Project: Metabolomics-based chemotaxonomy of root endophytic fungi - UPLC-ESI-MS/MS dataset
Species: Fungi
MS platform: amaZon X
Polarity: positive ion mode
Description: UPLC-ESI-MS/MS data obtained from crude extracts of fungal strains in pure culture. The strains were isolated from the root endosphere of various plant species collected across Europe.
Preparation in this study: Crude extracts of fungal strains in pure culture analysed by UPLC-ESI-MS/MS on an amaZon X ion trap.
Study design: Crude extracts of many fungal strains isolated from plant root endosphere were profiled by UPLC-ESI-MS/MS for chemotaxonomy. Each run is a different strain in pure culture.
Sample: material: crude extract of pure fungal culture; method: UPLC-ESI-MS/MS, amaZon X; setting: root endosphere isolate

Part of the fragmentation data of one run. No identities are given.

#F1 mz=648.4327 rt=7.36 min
big peaks: 391.8873	409.0680	415.1354	418.4924	423.0643	425.1599	428.2092	533.6786	554.9280	571.2994	586.0226	587.1475	588.1581	602.8545	603.1935	611.1581	628.9313	629.2516	630.0884	631.2369	640.7421. mid-size peaks: 399.1029	411.0846	503.3670	532.1348	569.1642	613.2706	640.3677.

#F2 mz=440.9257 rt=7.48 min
big peaks: 387.2219	405.2368	423.2054. mid-size peaks: 171.1067	209.0323	211.0568	223.1141	225.1328	231.1144	245.1124	249.1311	263.1110	265.1805	267.1340	275.1281	281.0981	285.1157	299.1054	303.1955	317.1488	345.1999	369.2113	388.2415	393.2098	403.1828	406.3455	421.2256	422.2876.

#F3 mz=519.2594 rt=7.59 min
big peaks: 271.0237. mid-size peaks: 272.0696	347.1487	502.2840. small peaks: 348.2393	466.1995	473.2220	499.2150	501.1073.

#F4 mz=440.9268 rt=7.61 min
big peaks: 387.2418	405.2526	421.2057	422.1775	423.2711. mid-size peaks: 209.1163	211.1656	225.0750	231.1161	263.1050	267.1018	277.1513	281.1249	299.1265	309.1225	323.0953	335.1836	341.1998	345.2911	351.2081	363.1906	393.2674	403.2056	404.2653	409.2221	410.2096	422.3307	424.2923.

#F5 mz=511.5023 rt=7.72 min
big peaks: 242.9932	453.1839	467.1518	468.1631	493.1760	494.3028	495.2585. mid-size peaks: 244.0377	260.9474	327.0844	340.1294	356.1897	397.0902	426.3416	438.0878	439.1285	441.2506	454.3284	455.2825	466.0781	469.0676	473.8669	480.1158	483.0794	492.1823	492.3506	494.0332	508.8055.

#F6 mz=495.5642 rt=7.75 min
big peaks: 387.1946	461.2323	476.2250	477.2287	479.2184. mid-size peaks: 317.1324	367.1693	388.1884	396.1296	409.1476	411.1468	425.1498	427.1321	435.1872	436.1943	437.1866	443.2500	449.1536	451.2151	464.1321	478.2196. small peaks: 273.0428	292.0845	423.2270	452.2729	465.3304	467.2056	493.1615.

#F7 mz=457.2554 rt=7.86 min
big peaks: 271.0941	421.2229	437.2807	438.2809	439.2497	440.2327. mid-size peaks: 265.1224	267.1131	279.1068	281.0898	285.1080	291.1067	293.1995	297.0819	301.1502	315.1095	333.2583	351.0777	367.2296	369.1383	381.1644	385.2067	403.2235	409.3079	419.2462	420.2068	422.2614	427.2542.

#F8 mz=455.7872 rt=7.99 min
big peaks: 419.2501	437.2553	438.2440	439.2386. mid-size peaks: 227.0418	229.2235	233.1780	249.0764	255.1183	261.0656	279.1051	285.0690	297.0842	311.1613	313.1711	320.2360	331.2270	349.1865	367.1788	381.2105	385.1689	389.2763	401.1839	407.2294	409.2495	420.2385	421.2442	436.2250.

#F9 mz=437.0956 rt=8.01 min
big peaks: 263.0900	279.1295	390.1521	391.1467	401.2264	417.2036	419.2250	420.2225. mid-size peaks: 213.1492	225.1183	241.0540	253.1118	265.1989	269.1157	277.1251	281.1214	289.1482	293.1055	295.1475	307.1699	319.2076	349.0810	367.1206	373.1768	377.1187	389.1480	409.1759	418.1924.

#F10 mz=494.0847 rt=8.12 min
big peaks: 255.0359	450.9999	452.0139	492.0208. mid-size peaks: 242.9992	255.9888	260.9283	292.9561	435.0031	449.0117	457.2446	464.0987	464.9249	465.1069	465.9320	475.1600	476.0464	477.2707	478.9670. small peaks: 243.9485	248.9112	317.1007	364.2687	367.1679	453.0098	456.2828	458.3461	479.8815.

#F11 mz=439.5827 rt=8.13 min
big peaks: 279.1276	281.1114	391.2192	421.2110	422.2246	423.2582. mid-size peaks: 173.0536	187.0673	209.0364	225.0639	263.1061	265.1355	282.1274	299.1318	307.1387	309.1440	323.2139	392.2522	393.2250	403.2316	405.2650	420.2776	422.9323. small peaks: 280.1071	333.1008	351.1541	385.1690	404.2108.

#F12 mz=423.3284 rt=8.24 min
big peaks: 351.0731	353.1725	369.0797	404.1962	405.2187	406.3097. mid-size peaks: 195.0611	207.0612	214.9833	229.1595	251.1501	252.1259	265.1749	281.0396	281.1904	283.1616	295.0481	307.1088	321.1610	323.2069	325.1917	335.1973	339.1959	352.1783	359.2540	370.1691	403.1884	407.3198.

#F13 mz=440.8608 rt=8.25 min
big peaks: 405.2119	421.2076	423.2625. mid-size peaks: 173.0931	189.0760	213.1154	243.1090	259.0658	265.0794	267.2017	279.1700	281.1023	283.1457	285.1459	286.2393	299.1624	311.0981	323.1872	325.1792	335.1826	353.1549	371.1966	393.2446	403.2606	406.2659	411.2296	422.2653	424.2847.

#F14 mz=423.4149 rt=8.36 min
big peaks: 405.2274. mid-size peaks: 177.0962	227.1459	229.2531	233.1030	237.0407	243.1007	265.0582	281.1205	283.1122	284.1107	297.0713	317.1748	321.1521	323.1930	335.1617	341.1413	353.1396	377.2486	387.1803	395.2996	403.2546	404.2225	406.2717	407.2651. small peaks: 228.1325	279.0822	375.2175.

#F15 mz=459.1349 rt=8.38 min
big peaks: 439.2499	441.2604	442.2676. mid-size peaks: 207.0944	299.1958	301.1885	421.2374	423.2604	424.2874	440.2670. small peaks: 137.1806	177.0269	189.0709	229.1350	247.1772	277.1156	281.1666	283.1002	297.1388	315.1968	317.1444	319.1569	327.1815	353.2312	393.1945	395.2658	405.2596	411.2594.

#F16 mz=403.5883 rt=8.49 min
big peaks: 291.0367	359.1391. mid-size peaks: 247.0799	273.0203	360.1416	385.1390. small peaks: 245.0621	274.0522	292.0101	317.1281	333.1633	387.1526.

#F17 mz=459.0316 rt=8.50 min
big peaks: 395.2948	439.2317	441.2437	442.2599. mid-size peaks: 283.1265	301.1322	302.1808	317.1902	319.1777	353.1202	371.1417	396.1948	405.2796	409.1757	411.2356	412.2432	413.2726	421.2343	422.2148	423.2462	424.2727	429.3318	440.3400. small peaks: 237.1277	247.1640	299.1114	375.3202	381.3009.

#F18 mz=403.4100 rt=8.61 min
big peaks: 291.0423	359.1653. mid-size peaks: 247.0432	273.0409	292.0487	360.1518	385.1098. small peaks: 244.9618	361.2042	385.9462	386.1537.

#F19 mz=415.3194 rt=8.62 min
big peaks: 119.0854. mid-size peaks: 120.1112	127.0337	133.0711	246.9792	259.0479	277.0446	279.0237	295.0552	397.1819. small peaks: 115.0758	117.0620	134.0526	251.0406	276.7763	278.1244	295.9950	395.1606	398.1030.

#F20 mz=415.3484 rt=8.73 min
big peaks: 119.0863. mid-size peaks: 117.0902	120.1543	127.0847	133.0672	247.0984	277.0804	279.0847	295.0569	324.3525	395.2529	396.1741	397.1382. small peaks: 171.0414	175.0845	227.1787	227.7946	259.0095	283.2254	286.1766	289.1157	296.2130	325.2581	329.0958	370.9671	377.2519	379.3734	380.1974.

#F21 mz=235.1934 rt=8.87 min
big peaks: 131.1287	159.0309	173.0782	189.0081	191.0432	193.0288	217.0473. mid-size peaks: 120.9838	135.0901	137.0675	160.0220	163.0712	165.0910	175.0170	176.1492	185.0531	192.1305	206.9904. small peaks: 143.0845	158.0533	203.2084	204.9624.

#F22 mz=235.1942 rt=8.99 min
big peaks: 159.0480	189.0533	191.0954	217.0776. mid-size peaks: 121.0852	131.1075	158.2064	161.1432	163.0752	173.1038	176.1079	193.0932	205.0488	219.8417. small peaks: 136.9886	148.0529	157.0218	165.0660	174.9283	192.0289	192.1777	202.9278.

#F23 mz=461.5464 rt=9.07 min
big peaks: 425.2788	443.2686	444.2480. mid-size peaks: 207.0347	285.1755	426.2853. small peaks: 189.1054	283.1236	299.1259	301.1117	355.1304	383.2411	407.2155	445.3200.

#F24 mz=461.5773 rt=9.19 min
big peaks: 425.2892	443.2921	444.2856. mid-size peaks: 189.0282	207.1018	285.1840	383.2901	426.3265	442.3654	445.2604. small peaks: 229.0670	256.0575	283.1862	299.1045	303.2116	384.2807	407.2478	417.0413.

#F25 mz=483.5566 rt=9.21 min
big peaks: 465.2847	466.2791. mid-size peaks: 235.0831	417.2590	418.2600	435.2156	447.2225	467.2199. small peaks: 335.2573	436.3089	438.2563	439.2448	452.2492	453.1937	463.0732	464.2242.

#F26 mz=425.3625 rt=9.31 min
big peaks: 211.1283	269.1431	396.2605	407.2609. mid-size peaks: 157.1073	175.0566	199.0721	212.0961	225.1583	251.1865	264.2981	265.1409	270.1349	281.1989	282.2303	283.1457	285.1371	301.2005	319.1773	337.1266	365.2299	377.2115	389.1810	397.2423	405.2829	406.1407	408.2523	409.3266.

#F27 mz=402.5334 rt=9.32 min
big peaks: 146.0565	384.2721. mid-size peaks: 128.0548	147.0375	282.2488	300.2645	301.3229	336.2032	359.0801	366.2403	385.3011. small peaks: 191.1155	233.0683	241.0698	255.9800	263.2094	266.3031	281.2224	291.1368	327.0143	330.3348	331.1720	343.0807	358.3032	367.3133	373.3003	383.2896.

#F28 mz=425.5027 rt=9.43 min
big peaks: 407.2331	408.2506. mid-size peaks: 211.0937	225.1293	229.0759	263.1019	265.0968	269.1473	281.1196	283.1377	285.0994	299.1339	301.1064	309.2195	311.1493	319.2130	337.1203	379.2926	389.2584	390.2392	396.4061	405.2476	406.2475. small peaks: 147.0699	227.1844	267.1391	338.2092	347.1672.

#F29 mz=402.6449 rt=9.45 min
big peaks: 146.0902	291.0262	300.2284	305.1453	345.0669	359.1593	383.1997	384.1920	385.1147. mid-size peaks: 128.0493	144.9525	163.1520	189.0532	239.2950	254.9975	257.0668	289.0319	315.0856	323.0844	327.2031	331.0558	336.3031	341.9006	343.0640	348.1934	375.2800	379.0482	388.1956.

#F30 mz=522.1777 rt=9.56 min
big peaks: 184.0605	502.3032	506.9983	508.0208. mid-size peaks: 185.1121	463.0580	464.0755	479.0162	503.2975	504.9961	508.9934. small peaks: 480.0280	489.0123	492.0480	504.3156	506.0724	520.0767.

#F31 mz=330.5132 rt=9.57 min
big peaks: 225.1001	294.2173	312.2397	313.2850. mid-size peaks: 187.0364	220.0401	253.0792	264.2404	266.0842	268.2451	271.2404	284.1483	290.8026	295.2395	306.8496	307.9280	311.2305	311.9771	324.9608	326.9788.

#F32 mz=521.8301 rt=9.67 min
big peaks: 507.0299	508.0187. mid-size peaks: 184.0718	463.0617	479.0530	502.3052	505.0758. small peaks: 464.0520	480.0338	503.4126	504.2365	506.1523	508.9780.

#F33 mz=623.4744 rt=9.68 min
big peaks: 369.1732	423.1721	477.2191	495.1946	522.0720	523.0616	551.1853	569.2318. mid-size peaks: 246.9903	348.1154	351.1819	382.3030	403.1677	407.7737	424.2289	441.1665	463.0219	478.1418	524.0818	552.0712	565.0527	570.1504	579.3259	588.9907	592.4882	595.2146	605.0993	606.2540.

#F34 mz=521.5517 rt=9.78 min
big peaks: 502.3152	507.0085	508.0198. mid-size peaks: 184.0898	463.0831	479.0302	503.3059. small peaks: 460.9588	464.1061	480.0221	491.9857	504.2784	505.0450	505.9762	508.9745.

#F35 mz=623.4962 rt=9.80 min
big peaks: 349.1531	419.1783	469.1870	522.0521	523.0392	604.2463	621.3159. mid-size peaks: 192.9497	263.0003	299.0945	312.9834	369.1546	403.1267	423.2737	456.4688	477.3233	495.2296	496.1953	524.0541	551.1139	569.1544	577.2040	579.2260	605.1210	607.3307. small peaks: 414.1112	588.2927	590.2634.

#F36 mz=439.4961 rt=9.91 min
big peaks: 421.2533	422.2631	423.2392. mid-size peaks: 187.0633	227.1385	229.1440	265.1171	277.1450	283.0920	291.2227	295.0410	305.1957	315.0909	323.1131	325.1787	333.1883	351.1281	365.1117	369.1493	370.1510	383.2079	392.2987	393.2372	395.3077	403.2995	410.2591	411.2834	420.2185.

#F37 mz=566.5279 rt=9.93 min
big peaks: 332.1010	333.0953. mid-size peaks: 330.1063	331.1185	334.0858. small peaks: 281.0372	283.1122	284.0964	285.1072	286.1067	314.1381	328.0471	383.1861	548.1689	549.1962.

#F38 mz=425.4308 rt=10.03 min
big peaks: 209.1092	244.1214	245.1241	267.1494	285.1535	319.1725	389.2448	390.2239	407.2553. mid-size peaks: 171.1554	173.1484	183.1222	187.0933	197.1288	211.1063	223.1042	225.1327	227.1276	243.0756	249.1276	265.1487	268.1588	277.1909	301.0974	305.1277	371.2977	408.2491	409.2422.

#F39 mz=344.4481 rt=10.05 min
big peaks: 102.0836	120.1156	186.1521	300.2809. mid-size peaks: 103.0718	121.0584	163.0188	240.2138	266.1781	269.2138	281.3143	293.2719	307.1467	312.3345	320.0844	324.1470	325.2729	326.3051	329.9821	332.0571	334.0797	342.1611.

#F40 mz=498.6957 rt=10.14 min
big peaks: 480.3163	481.3439. mid-size peaks: 236.1142. small peaks: 237.1260	482.2770.

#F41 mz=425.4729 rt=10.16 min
big peaks: 209.1105	243.0624	244.1441	245.1242	267.1252	285.1577	407.2486	408.2781	409.2713. mid-size peaks: 184.1498	185.1498	187.0511	223.1075	225.1337	227.0980	266.2381	268.0992	269.1107	281.1817	287.1333	337.1520	339.1924	367.1847	379.3122	388.2312	389.2394	391.3632	406.2382.

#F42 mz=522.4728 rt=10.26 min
big peaks: 184.0341	504.3122. mid-size peaks: 505.3236	506.9803. small peaks: 185.0667	494.0695	506.3025	508.0233.

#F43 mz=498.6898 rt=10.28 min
big peaks: 480.3682	481.3277. mid-size peaks: 236.1282	482.2929.

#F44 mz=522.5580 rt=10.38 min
big peaks: 507.0144	508.0434. mid-size peaks: 184.0232	463.0314	479.0367	504.3419	509.0192. small peaks: 480.0386	492.0419	494.0419	505.2827	506.0459.

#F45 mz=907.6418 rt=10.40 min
big peaks: 465.2532. mid-size peaks: 463.1833	464.2328	466.2812	467.2422	479.2701	481.1824	887.3544	887.5723	888.3090	888.5545. small peaks: 447.2080	479.0387	480.1998	521.9368	627.1829	672.1572	733.4607	820.4119	825.4492	845.1171	845.5191	846.5708	858.9274	889.3395	890.0425	890.6057	897.0852.

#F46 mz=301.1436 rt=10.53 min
big peaks: 237.1320	245.0981	263.0503	263.2885	264.3297	264.9910	271.2667	281.0402	282.2843	283.3307. mid-size peaks: 117.0845	121.1468	125.1604	158.9417	171.1471	187.9900	199.1465	199.9906	207.1784	217.2016	224.0530	231.0561	236.1785	239.0526	253.0358	254.1559	255.1196	283.8972.

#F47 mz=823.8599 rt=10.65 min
big peaks: 423.1786	569.2115	623.2358	624.2303	677.3257	678.3075	695.2799	751.2558	769.2911. mid-size peaks: 369.1018	370.1160	441.0681	477.1592	522.0881	570.2089	625.2158	641.2252	642.2399	696.2690	752.2685	753.2927	770.2947	771.2922. small peaks: 399.0037	424.1464	552.0280	804.2718	805.3921.

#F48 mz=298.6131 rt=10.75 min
big peaks: 183.1838	279.1450. mid-size peaks: 109.0133	139.1118	175.1468	177.2092	184.0844	243.1603	255.1887	264.2720	268.2359	270.2289	280.1578. small peaks: 104.0161	108.0734	141.0681	153.1152	158.1470	163.0842	171.0843	186.2398	244.1155	250.9907	261.2077	283.0844.

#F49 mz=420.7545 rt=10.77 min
big peaks: 164.1048. mid-size peaks: 146.0914	165.1437	282.2861	300.2126	341.1745	402.3160	403.3643. small peaks: 129.0488	253.1644	267.0842	277.1143	279.0830	300.3665	301.2086	346.2555	361.2387	384.3010	401.9826.

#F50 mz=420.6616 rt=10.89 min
big peaks: 164.1017	293.0977	349.1331	401.2200. mid-size peaks: 129.0629	141.0351	154.9640	165.0717	171.0287	193.1400	267.1271	282.3483	294.0514	294.9988	300.2759	301.2680	305.0891	307.0811	323.0582	324.0565	331.1593	333.0623	337.1984	341.2656	345.1174	401.3903	402.2868	403.3376.

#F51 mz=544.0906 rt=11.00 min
big peaks: 377.3198. mid-size peaks: 173.1193	175.1006	269.1827	378.2845	393.3078	411.2892. small peaks: 171.0504	187.1381	189.1001	195.1536	197.1558	199.1216	213.1212	215.0963	251.1275	267.2008	375.3555	394.2554	412.2742	510.3218	526.2593.
